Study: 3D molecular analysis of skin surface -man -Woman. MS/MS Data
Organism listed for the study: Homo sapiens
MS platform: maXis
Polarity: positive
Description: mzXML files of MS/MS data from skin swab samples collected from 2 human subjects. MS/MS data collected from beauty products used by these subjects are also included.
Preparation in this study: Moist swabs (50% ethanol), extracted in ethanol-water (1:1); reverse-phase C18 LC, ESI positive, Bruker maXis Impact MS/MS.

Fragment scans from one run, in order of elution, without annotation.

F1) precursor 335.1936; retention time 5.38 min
97.0971 (54%) 111.0471 (48%) 132.9925 (47%) 155.0388 (40%) 158.0716 (63%) 183.0145 (48%) 189.0893 (55%) 202.1527 (41%) 219.1383 (49%) 219.9698 (41%) 280.2357 (54%) 296.7630 (100%) 301.1846 (47%) 310.7571 (41%) 318.2317 (51%) 328.2603 (45%) 333.2054 (84%) 335.1890 (85%)

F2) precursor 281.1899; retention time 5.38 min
98.9888 (56%) 110.9695 (60%) 122.0946 (90%) 145.1152 (50%) 163.1433 (56%) 177.0972 (63%) 195.1020 (63%) 206.1220 (80%) 219.0941 (56%) 223.1393 (80%) 236.0959 (60%) 244.1069 (51%) 245.1932 (67%) 261.1888 (66%) 261.2338 (100%) 263.1946 (99%) 264.2110 (57%) 279.2750 (76%)

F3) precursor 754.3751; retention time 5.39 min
109.0679 (50%) 199.1712 (100%) 216.1525 (37%) 285.1442 (44%) 351.0736 (40%) 353.2453 (37%) 437.1953 (64%) 453.1451 (39%) 478.2616 (41%) 486.9614 (44%) 516.1594 (38%) 583.3177 (42%) 711.4116 (40%) 743.9283 (69%) 751.4320 (98%) 751.9520 (69%) 752.2560 (40%) 752.4439 (88%)

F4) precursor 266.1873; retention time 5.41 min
105.0669 (64%) 132.0417 (22%) 137.1090 (63%) 138.9303 (43%) 165.1626 (46%) 177.0918 (79%) 189.1768 (84%) 214.0452 (69%) 220.1026 (100%) 224.1630 (55%) 227.8488 (49%) 232.0828 (69%) 233.1057 (54%) 247.0445 (52%) 247.1478 (72%) 264.1236 (51%)

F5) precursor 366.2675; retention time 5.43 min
107.0859 (88%) 137.0322 (72%) 167.1059 (92%) 172.8852 (83%) 200.8223 (63%) 220.0850 (62%) 235.0819 (65%) 251.0299 (68%) 279.1209 (100%) 304.1067 (73%) 305.1730 (62%) 307.1857 (65%) 347.2511 (68%) 351.8498 (83%) 363.2095 (77%) 364.2212 (70%) 364.2532 (75%) 364.3482 (82%)

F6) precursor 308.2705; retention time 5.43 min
118.0366 (43%) 127.1485 (69%) 136.0741 (64%) 139.1157 (39%) 141.0936 (62%) 153.0185 (52%) 155.0661 (46%) 193.1252 (100%) 202.0708 (65%) 213.1698 (43%) 217.1192 (43%) 237.9496 (44%) 245.1590 (51%) 249.1448 (45%) 257.1937 (45%) 261.0956 (53%) 266.2075 (43%) 306.2273 (48%)

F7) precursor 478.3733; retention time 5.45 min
115.9550 (80%) 124.0573 (88%) 151.0995 (69%) 155.1082 (70%) 197.0750 (75%) 209.1329 (84%) 227.1346 (81%) 299.1608 (72%) 327.1436 (81%) 349.1895 (84%) 379.2822 (92%) 388.2251 (81%) 389.2634 (73%) 416.3689 (77%) 420.0805 (70%) 455.2105 (78%) 469.6920 (100%) 476.2922 (75%)

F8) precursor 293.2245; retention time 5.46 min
118.9855 (37%) 142.1222 (40%) 160.1317 (100%) 161.1323 (48%) 171.0974 (49%) 179.0704 (34%) 187.1405 (38%) 215.9595 (34%) 233.1514 (48%) 272.0775 (36%) 275.2115 (36%) 276.0804 (34%) 276.2028 (34%) 276.2623 (36%) 277.2070 (50%) 279.1508 (33%) 291.1965 (38%) 291.2251 (45%)

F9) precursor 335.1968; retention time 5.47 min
95.9085 (46%) 99.0423 (41%) 114.9329 (38%) 121.0282 (43%) 128.1152 (49%) 149.1293 (40%) 222.1149 (47%) 237.0784 (43%) 240.1463 (53%) 274.2415 (41%) 277.2189 (58%) 279.1972 (44%) 281.2527 (47%) 292.2719 (66%) 312.1724 (55%) 312.2427 (43%) 333.1992 (100%) 333.2275 (52%)

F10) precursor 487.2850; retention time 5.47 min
109.1032 (85%) 144.0288 (73%) 167.0375 (87%) 233.1178 (73%) 239.0528 (76%) 279.1906 (78%) 283.2754 (78%) 307.1995 (84%) 342.3068 (76%) 343.1062 (75%) 349.1187 (84%) 372.9757 (87%) 399.1980 (100%) 414.2314 (78%) 435.3488 (96%) 445.2914 (87%) 458.2086 (91%) 485.2760 (85%)

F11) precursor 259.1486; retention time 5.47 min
137.0577 (87%) 145.1775 (51%) 153.1268 (58%) 160.1299 (27%) 163.1661 (13%) 195.1047 (64%) 206.2220 (10%) 229.1484 (100%) 242.1303 (54%) 257.0994 (42%) 257.2414 (34%)

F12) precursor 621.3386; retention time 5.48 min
145.0456 (39%) 199.1702 (48%) 203.0932 (48%) 227.1255 (39%) 265.1402 (52%) 290.1426 (42%) 293.1435 (39%) 295.0992 (36%) 363.1600 (35%) 365.2374 (40%) 457.1443 (36%) 595.4294 (56%) 601.4611 (49%) 606.4055 (36%) 619.3185 (45%) 619.3708 (100%) 619.5060 (37%) 621.3441 (79%)

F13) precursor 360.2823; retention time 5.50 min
106.8636 (84%) 121.0413 (83%) 125.0946 (71%) 132.0418 (69%) 150.1152 (64%) 155.1103 (90%) 165.1268 (71%) 205.0520 (67%) 225.0579 (69%) 229.0551 (67%) 237.1337 (100%) 257.1553 (79%) 307.2693 (66%) 316.9550 (62%) 321.1387 (93%) 333.1604 (76%) 343.1579 (60%) 343.2095 (62%)

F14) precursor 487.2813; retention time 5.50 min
78.0245 (49%) 83.1078 (45%) 139.0101 (46%) 141.0873 (44%) 149.0564 (40%) 173.0786 (38%) 223.0888 (45%) 227.0596 (44%) 233.1513 (40%) 253.1848 (45%) 267.0198 (46%) 337.1168 (40%) 355.2173 (43%) 405.8498 (53%) 407.2421 (49%) 431.7109 (43%) 443.1063 (42%) 485.2799 (100%)

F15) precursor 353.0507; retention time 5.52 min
135.1124 (57%) 142.0818 (61%) 196.1877 (57%) 210.1443 (60%) 218.1732 (51%) 237.1276 (60%) 259.7083 (72%) 277.1130 (56%) 285.0468 (54%) 294.2487 (56%) 297.1129 (50%) 299.2090 (68%) 299.6808 (65%) 311.1853 (52%) 313.1860 (98%) 315.1967 (70%) 317.1960 (63%) 351.2126 (100%)

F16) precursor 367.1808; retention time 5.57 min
88.1121 (55%) 107.0447 (35%) 121.1026 (38%) 135.1123 (33%) 136.9319 (35%) 205.1973 (36%) 208.1383 (38%) 289.1706 (41%) 306.1087 (35%) 306.7113 (38%) 311.1149 (31%) 319.1517 (35%) 321.1992 (40%) 331.2777 (40%) 347.1730 (36%) 348.2046 (31%) 365.1815 (34%) 365.2283 (100%)

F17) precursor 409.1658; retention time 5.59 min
105.0663 (69%) 119.0831 (72%) 121.0982 (76%) 130.0779 (73%) 139.0523 (79%) 152.1114 (67%) 195.1158 (84%) 209.1606 (82%) 209.1961 (99%) 211.1435 (96%) 252.8365 (82%) 257.8386 (70%) 277.1891 (100%) 291.2012 (76%) 330.3403 (76%) 333.2098 (76%) 343.1283 (76%) 371.0986 (70%)

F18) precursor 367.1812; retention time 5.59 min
98.9809 (33%) 105.0710 (34%) 112.9890 (32%) 167.0786 (43%) 173.0997 (42%) 175.1164 (38%) 181.9714 (34%) 196.0928 (37%) 264.0848 (41%) 291.1027 (46%) 311.1254 (38%) 311.1675 (41%) 329.2416 (35%) 331.2596 (35%) 338.1479 (45%) 351.2484 (37%) 365.1385 (32%) 365.2288 (100%)

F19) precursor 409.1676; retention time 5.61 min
90.0675 (39%) 90.0826 (44%) 121.1026 (40%) 138.0988 (47%) 138.9678 (47%) 165.1217 (43%) 201.9235 (41%) 235.0970 (38%) 312.1723 (49%) 330.1522 (44%) 347.0024 (48%) 364.2150 (40%) 389.2175 (51%) 390.7069 (63%) 392.3134 (37%) 399.1065 (48%) 406.3790 (43%) 407.2419 (100%)

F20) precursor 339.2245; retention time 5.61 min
76.8895 (12%) 215.0274 (14%) 227.0655 (15%) 251.0865 (12%) 271.1229 (12%) 291.2351 (14%) 293.2130 (12%) 299.1687 (18%) 300.1689 (31%) 301.1810 (15%) 303.1528 (13%) 303.7491 (13%) 317.1786 (13%) 331.2234 (15%) 337.0776 (50%) 337.1035 (100%) 337.2007 (21%) 337.2362 (68%)

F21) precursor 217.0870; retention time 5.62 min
95.0140 (64%) 143.0322 (22%) 161.0857 (21%) 163.1508 (71%) 164.0417 (97%) 186.0883 (67%) 188.8567 (40%) 189.1111 (100%) 194.1053 (90%)

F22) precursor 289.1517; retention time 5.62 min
116.9751 (57%) 123.0794 (90%) 133.0659 (64%) 133.1026 (67%) 141.8375 (54%) 146.0925 (74%) 154.9025 (100%) 160.1349 (64%) 163.1102 (54%) 173.1128 (74%) 181.0946 (61%) 201.0140 (69%) 219.8222 (74%) 235.2068 (66%) 252.2104 (67%) 286.3113 (59%) 287.1605 (61%) 287.3147 (77%)

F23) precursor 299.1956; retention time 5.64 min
111.0387 (16%) 123.1189 (16%) 141.9538 (17%) 189.1249 (19%) 191.0015 (15%) 209.0264 (16%) 233.0754 (15%) 239.1236 (18%) 240.2667 (19%) 257.2550 (19%) 271.1395 (22%) 281.0504 (17%) 282.0489 (27%) 282.2315 (17%) 282.2809 (21%) 282.9072 (19%) 284.2933 (100%) 284.3551 (23%)

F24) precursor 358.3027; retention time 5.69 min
191.1253 (28%) 195.1020 (26%) 197.9084 (24%) 199.1337 (28%) 207.1432 (24%) 255.2250 (26%) 260.1317 (23%) 269.0659 (28%) 285.1274 (24%) 290.1122 (23%) 293.2254 (25%) 322.3116 (100%) 323.3179 (24%) 333.1713 (24%) 340.0499 (23%) 341.3282 (43%) 355.8514 (24%) 356.2081 (31%)

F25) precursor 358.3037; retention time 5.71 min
157.1223 (42%) 165.1294 (38%) 175.1429 (36%) 176.0395 (37%) 209.1502 (38%) 220.8769 (35%) 235.1520 (37%) 255.2410 (41%) 276.8878 (42%) 277.0203 (37%) 311.2590 (47%) 322.3072 (100%) 339.1955 (37%) 339.2614 (44%) 340.3110 (35%) 340.3403 (49%) 356.1969 (44%) 358.3019 (35%)

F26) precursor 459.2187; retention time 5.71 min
117.9566 (52%) 194.9492 (60%) 236.9284 (52%) 265.1792 (52%) 272.1858 (60%) 294.2077 (52%) 310.3173 (86%) 347.1896 (58%) 355.1236 (54%) 373.1308 (53%) 378.1475 (53%) 396.1519 (55%) 415.1556 (57%) 420.1824 (59%) 449.9947 (61%) 450.3071 (57%) 457.2799 (100%) 457.3153 (55%)

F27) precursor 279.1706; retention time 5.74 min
98.9750 (69%) 118.9291 (67%) 137.1347 (64%) 139.0664 (64%) 164.1489 (49%) 174.0253 (79%) 203.1755 (75%) 207.1691 (49%) 210.1587 (79%) 235.1703 (54%) 235.2100 (48%) 239.1329 (95%) 245.2245 (62%) 259.2050 (57%) 263.2307 (66%) 272.0479 (100%) 277.2190 (67%)

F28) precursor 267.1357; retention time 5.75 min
95.0820 (45%) 124.1238 (40%) 135.0777 (42%) 137.1324 (71%) 141.1251 (38%) 148.0838 (45%) 167.1122 (33%) 187.9936 (67%) 197.8748 (41%) 209.1847 (34%) 214.8029 (35%) 225.0221 (37%) 249.0192 (13%) 264.9329 (16%) 265.1397 (58%) 265.1828 (45%) 265.2116 (100%)

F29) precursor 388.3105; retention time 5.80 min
139.1320 (11%) 176.0235 (11%) 215.9711 (12%) 246.2351 (11%) 251.0424 (12%) 269.1898 (12%) 269.2475 (100%) 270.2510 (60%) 280.3322 (11%) 281.1925 (13%) 283.2754 (13%) 289.9969 (11%) 302.2768 (13%) 325.1775 (11%) 329.2597 (12%) 343.1983 (12%) 355.2471 (11%) 386.3298 (49%)

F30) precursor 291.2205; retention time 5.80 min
107.0920 (47%) 133.1027 (44%) 141.1014 (100%) 147.0819 (42%) 153.0972 (46%) 160.1329 (86%) 165.1268 (44%) 175.1454 (62%) 180.1024 (51%) 181.9794 (55%) 205.1944 (47%) 218.1260 (44%) 226.8916 (45%) 232.2193 (48%) 270.9460 (47%) 273.1880 (52%) 275.0825 (44%) 279.1540 (48%)

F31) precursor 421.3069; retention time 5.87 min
126.0514 (37%) 221.1492 (35%) 297.2870 (36%) 306.2274 (35%) 318.2761 (100%) 319.1271 (35%) 319.2787 (52%) 334.2548 (40%) 336.0874 (44%) 339.9107 (38%) 344.7673 (52%) 363.3391 (50%) 365.1427 (36%) 379.0344 (37%) 402.2220 (37%) 406.2871 (40%) 419.2259 (35%) 419.2721 (37%)

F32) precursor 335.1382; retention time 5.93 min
123.0530 (24%) 163.1103 (30%) 218.1555 (25%) 226.1549 (24%) 253.2124 (100%) 254.2134 (27%) 256.2370 (26%) 268.8831 (29%) 277.1759 (29%) 278.1907 (28%) 281.1660 (24%) 291.1979 (60%) 293.1982 (29%) 294.2077 (26%) 305.0304 (28%) 317.2137 (25%) 333.1600 (27%) 333.1934 (43%)

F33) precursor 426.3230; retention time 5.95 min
105.0690 (56%) 147.1143 (62%) 167.1070 (72%) 231.1320 (51%) 261.2274 (60%) 269.1769 (59%) 307.2625 (85%) 308.0967 (54%) 308.2976 (67%) 344.1725 (51%) 351.1229 (58%) 356.2270 (57%) 387.1241 (53%) 392.3335 (69%) 407.2803 (100%) 409.3574 (77%) 410.3525 (49%) 415.2165 (58%)

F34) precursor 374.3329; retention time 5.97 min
102.0878 (21%) 227.1737 (17%) 234.9996 (18%) 253.2159 (100%) 256.1958 (23%) 275.9251 (18%) 283.3125 (20%) 312.3239 (18%) 331.6947 (18%) 335.1633 (18%) 336.3257 (35%) 349.2194 (24%) 354.3390 (22%) 355.3000 (17%) 355.3338 (17%) 363.9762 (25%) 367.1457 (19%) 372.3452 (41%)

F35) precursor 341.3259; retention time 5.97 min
97.9226 (51%) 106.0485 (73%) 133.1005 (69%) 170.8035 (69%) 173.1340 (71%) 207.1090 (51%) 209.0697 (58%) 233.1028 (49%) 266.2888 (71%) 280.2093 (62%) 296.2900 (100%) 300.2013 (58%) 308.2366 (55%) 318.1609 (74%) 320.9749 (73%) 323.2572 (51%) 339.1773 (59%) 339.2539 (78%)

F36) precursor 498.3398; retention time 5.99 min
119.0810 (33%) 145.0601 (30%) 154.0937 (29%) 161.0833 (29%) 183.1357 (30%) 236.1495 (100%) 292.2108 (30%) 317.2101 (32%) 319.7818 (33%) 323.1139 (31%) 359.2155 (28%) 366.1471 (35%) 371.1640 (30%) 417.2302 (37%) 441.3278 (30%) 446.1318 (29%) 472.1839 (32%) 496.3441 (45%)

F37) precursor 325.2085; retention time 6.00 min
97.0717 (74%) 140.9809 (60%) 141.0235 (100%) 141.1038 (75%) 141.1251 (69%) 183.0526 (65%) 204.1923 (71%) 240.0878 (60%) 248.0748 (58%) 261.9065 (60%) 273.1881 (71%) 277.1660 (57%) 279.1874 (65%) 281.3062 (66%) 285.2787 (69%) 288.2341 (71%) 309.1035 (63%) 316.1761 (75%)

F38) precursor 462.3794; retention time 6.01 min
127.0835 (33%) 135.0846 (36%) 161.1111 (32%) 217.1163 (36%) 237.1562 (33%) 265.0172 (34%) 277.1794 (32%) 287.1979 (40%) 292.1054 (38%) 312.3227 (51%) 313.3234 (35%) 342.8448 (41%) 359.9590 (36%) 385.9895 (36%) 420.1132 (35%) 429.8730 (51%) 459.2694 (46%) 460.3626 (100%)

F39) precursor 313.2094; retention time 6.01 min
106.0833 (45%) 125.0568 (51%) 128.9863 (50%) 143.0823 (41%) 175.1008 (45%) 185.0258 (55%) 187.1460 (42%) 226.0891 (65%) 239.7827 (46%) 275.0168 (49%) 275.1983 (50%) 279.2240 (46%) 283.0814 (53%) 283.2991 (43%) 294.2282 (48%) 295.1882 (49%) 297.2982 (51%) 311.1976 (100%)

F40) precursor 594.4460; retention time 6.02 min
127.9802 (93%) 131.0877 (75%) 132.1067 (88%) 133.0614 (73%) 167.0916 (79%) 225.1684 (75%) 231.1290 (70%) 256.0046 (82%) 298.0363 (75%) 313.3199 (69%) 319.2266 (69%) 320.2301 (79%) 365.1654 (100%) 502.1587 (72%) 534.3109 (87%) 591.8514 (73%) 592.0548 (84%) 592.4907 (70%)

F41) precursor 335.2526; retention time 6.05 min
107.0674 (39%) 124.9878 (30%) 133.0849 (100%) 151.0954 (48%) 163.1459 (29%) 186.1210 (52%) 187.9663 (35%) 195.1254 (87%) 197.1309 (33%) 251.1624 (29%) 291.1504 (29%) 293.2152 (39%) 305.2112 (31%) 312.0319 (29%) 315.2002 (45%) 333.1508 (32%) 333.1833 (29%) 333.2109 (29%)

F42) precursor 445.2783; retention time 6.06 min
205.0179 (73%) 241.0725 (75%) 245.2120 (66%) 267.9474 (67%) 293.2119 (72%) 306.1925 (61%) 325.2854 (72%) 338.3411 (90%) 365.1406 (99%) 387.2024 (93%) 395.2835 (75%) 411.1632 (69%) 425.2807 (63%) 427.2943 (63%) 434.3904 (78%) 443.1861 (67%) 443.2447 (100%) 443.3788 (99%)

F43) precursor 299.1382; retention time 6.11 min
92.0999 (44%) 137.0952 (64%) 155.1059 (70%) 165.1245 (65%) 170.1228 (51%) 188.0838 (46%) 197.1562 (46%) 209.1935 (44%) 216.0649 (46%) 225.0670 (49%) 238.2261 (100%) 250.9733 (56%) 256.2627 (56%) 259.3270 (52%) 263.2966 (51%) 269.0857 (74%) 283.2624 (44%) 297.2469 (41%)

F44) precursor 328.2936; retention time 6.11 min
106.9995 (9%) 120.0626 (8%) 151.0996 (9%) 163.0596 (9%) 163.1078 (10%) 185.0259 (9%) 252.7862 (9%) 269.1510 (9%) 274.2221 (9%) 278.0880 (10%) 280.3002 (19%) 293.2734 (9%) 293.3074 (10%) 310.3105 (100%) 311.3129 (15%) 312.3154 (20%) 326.0110 (10%) 326.3048 (10%)

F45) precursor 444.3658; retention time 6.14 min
132.1014 (14%) 133.0914 (23%) 267.1013 (13%) 292.2995 (16%) 309.0338 (14%) 328.9496 (14%) 338.3363 (15%) 365.1466 (14%) 384.1114 (14%) 396.2577 (16%) 401.1890 (17%) 410.1956 (17%) 415.8455 (15%) 419.1918 (14%) 440.1834 (16%) 442.2484 (17%) 442.3923 (13%) 444.3700 (100%)

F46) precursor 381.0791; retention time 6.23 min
95.0844 (77%) 139.1393 (93%) 153.0925 (70%) 157.1000 (73%) 215.1066 (86%) 227.2128 (100%) 229.0162 (82%) 271.1594 (73%) 281.1729 (93%) 283.2189 (89%) 298.2462 (96%) 299.2471 (80%) 315.0203 (80%) 330.6555 (84%) 352.1637 (84%) 364.2878 (77%) 375.2048 (88%) 379.2318 (77%)

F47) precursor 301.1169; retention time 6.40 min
107.0840 (62%) 109.9928 (56%) 111.1207 (53%) 121.0153 (45%) 121.0985 (38%) 182.9099 (46%) 203.0955 (100%) 204.0874 (48%) 219.0857 (59%) 231.2050 (47%) 237.1007 (42%) 240.1468 (53%) 254.2440 (43%) 258.2483 (53%) 270.1217 (55%) 283.1487 (43%) 285.1680 (38%) 299.1131 (40%)

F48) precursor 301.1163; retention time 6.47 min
95.0860 (89%) 97.0993 (62%) 159.0492 (77%) 187.0646 (80%) 214.1213 (67%) 219.0179 (93%) 221.1525 (74%) 223.0357 (100%) 229.1278 (77%) 239.2318 (95%) 247.1671 (62%) 258.2484 (64%) 265.2444 (82%) 282.8006 (64%) 283.0550 (82%) 283.2760 (67%) 284.2985 (85%) 285.1783 (72%)

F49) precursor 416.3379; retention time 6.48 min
109.0972 (12%) 123.1151 (10%) 132.0306 (10%) 257.1111 (11%) 261.0638 (11%) 267.9055 (10%) 283.2614 (15%) 283.2961 (11%) 297.2776 (71%) 298.2821 (26%) 311.7231 (10%) 355.2879 (11%) 356.2952 (13%) 373.1841 (19%) 374.1612 (10%) 377.9315 (11%) 414.2890 (10%) 414.3580 (100%)

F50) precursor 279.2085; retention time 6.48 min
97.0581 (29%) 105.0672 (28%) 107.0675 (23%) 121.1007 (29%) 122.0266 (26%) 123.1151 (19%) 149.0215 (100%) 149.0907 (22%) 191.1806 (25%) 208.0985 (24%) 209.1448 (23%) 210.0841 (22%) 219.2052 (28%) 233.0667 (27%) 243.2110 (26%) 244.2131 (24%) 261.2219 (28%) 261.2536 (25%)

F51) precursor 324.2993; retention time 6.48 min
94.9948 (72%) 95.0841 (81%) 107.0820 (53%) 109.1034 (68%) 110.0993 (81%) 125.0967 (61%) 152.0970 (58%) 165.0172 (46%) 211.0833 (78%) 236.2431 (51%) 255.2287 (50%) 265.2509 (100%) 267.9707 (49%) 277.2235 (39%) 292.7559 (68%) 305.3369 (46%) 306.2730 (57%) 322.2529 (46%)

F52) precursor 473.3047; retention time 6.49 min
147.1049 (43%) 148.1156 (51%) 161.1367 (43%) 187.0049 (63%) 191.1753 (44%) 227.2341 (41%) 292.2319 (45%) 296.0888 (49%) 354.8095 (46%) 355.2120 (41%) 363.2673 (44%) 367.1807 (44%) 381.3167 (43%) 439.3578 (44%) 449.2278 (45%) 455.2414 (50%) 470.4113 (47%) 471.2965 (100%)

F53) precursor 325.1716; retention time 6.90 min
118.0823 (36%) 140.0001 (65%) 181.0818 (43%) 193.1534 (43%) 199.2327 (65%) 214.8881 (61%) 233.0852 (51%) 233.1915 (51%) 245.0725 (48%) 258.1016 (57%) 270.9371 (52%) 281.2336 (39%) 285.2728 (36%) 291.1920 (35%) 299.2546 (52%) 303.2752 (44%) 323.1399 (41%) 323.2677 (100%)

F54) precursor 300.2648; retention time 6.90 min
109.1015 (77%) 115.1147 (64%) 127.1107 (68%) 145.0893 (74%) 169.9908 (54%) 203.1818 (58%) 205.2008 (64%) 226.1346 (65%) 238.1867 (100%) 244.1574 (66%) 257.2071 (69%) 257.2390 (66%) 261.9073 (57%) 264.2377 (69%) 282.2824 (55%) 283.2998 (78%) 298.2436 (61%) 298.3509 (89%)

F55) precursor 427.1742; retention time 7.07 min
142.9386 (73%) 148.9429 (55%) 219.0155 (65%) 231.2056 (59%) 277.2003 (58%) 309.2973 (51%) 311.2981 (100%) 312.2863 (55%) 317.2079 (57%) 318.1621 (57%) 324.3267 (52%) 329.3443 (67%) 386.1698 (53%) 387.2627 (57%) 409.3067 (63%) 413.7798 (59%) 425.2063 (92%) 425.3756 (86%)

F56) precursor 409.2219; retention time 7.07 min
109.0975 (33%) 133.0712 (36%) 141.0950 (39%) 159.1149 (58%) 183.1613 (45%) 194.9611 (41%) 201.1363 (31%) 253.1860 (38%) 257.2394 (31%) 276.2304 (33%) 325.2715 (100%) 326.2791 (59%) 327.3105 (32%) 347.2228 (36%) 350.6801 (39%) 369.2205 (32%) 398.7308 (34%) 407.2819 (46%)

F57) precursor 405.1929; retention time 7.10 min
158.8715 (13%) 185.0807 (10%) 191.1784 (11%) 222.2286 (13%) 235.1378 (10%) 259.1709 (10%) 264.1767 (14%) 268.1343 (9%) 283.2634 (11%) 291.1958 (10%) 299.2481 (10%) 313.7735 (13%) 325.2720 (100%) 326.2787 (20%) 388.3405 (14%) 403.1180 (13%) 403.2539 (19%) 403.2831 (34%)

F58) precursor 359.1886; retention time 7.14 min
86.0917 (51%) 107.0884 (49%) 222.1425 (57%) 237.2173 (55%) 275.0706 (48%) 283.2578 (57%) 285.1655 (55%) 292.0079 (49%) 295.2679 (56%) 298.1920 (57%) 301.1375 (57%) 317.2397 (60%) 319.2242 (79%) 338.8487 (68%) 352.3216 (52%) 356.2896 (69%) 356.7506 (71%) 357.2902 (100%)

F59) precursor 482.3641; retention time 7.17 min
109.1015 (27%) 189.1858 (26%) 191.1838 (22%) 265.1639 (23%) 271.2585 (22%) 283.1714 (30%) 292.1507 (22%) 296.1679 (26%) 300.7991 (25%) 398.2539 (24%) 421.3514 (28%) 436.2271 (27%) 441.3211 (22%) 465.3817 (100%) 466.3824 (29%) 480.4039 (41%) 480.8047 (29%) 482.3678 (36%)

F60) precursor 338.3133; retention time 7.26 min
107.0493 (42%) 137.1306 (41%) 158.9944 (37%) 162.9026 (34%) 181.1892 (35%) 205.1954 (43%) 206.1801 (37%) 212.1927 (41%) 214.0957 (46%) 223.2057 (52%) 254.2511 (37%) 269.7400 (37%) 291.2026 (50%) 303.3048 (75%) 313.1768 (35%) 320.1922 (35%) 321.3192 (100%) 336.2858 (70%)
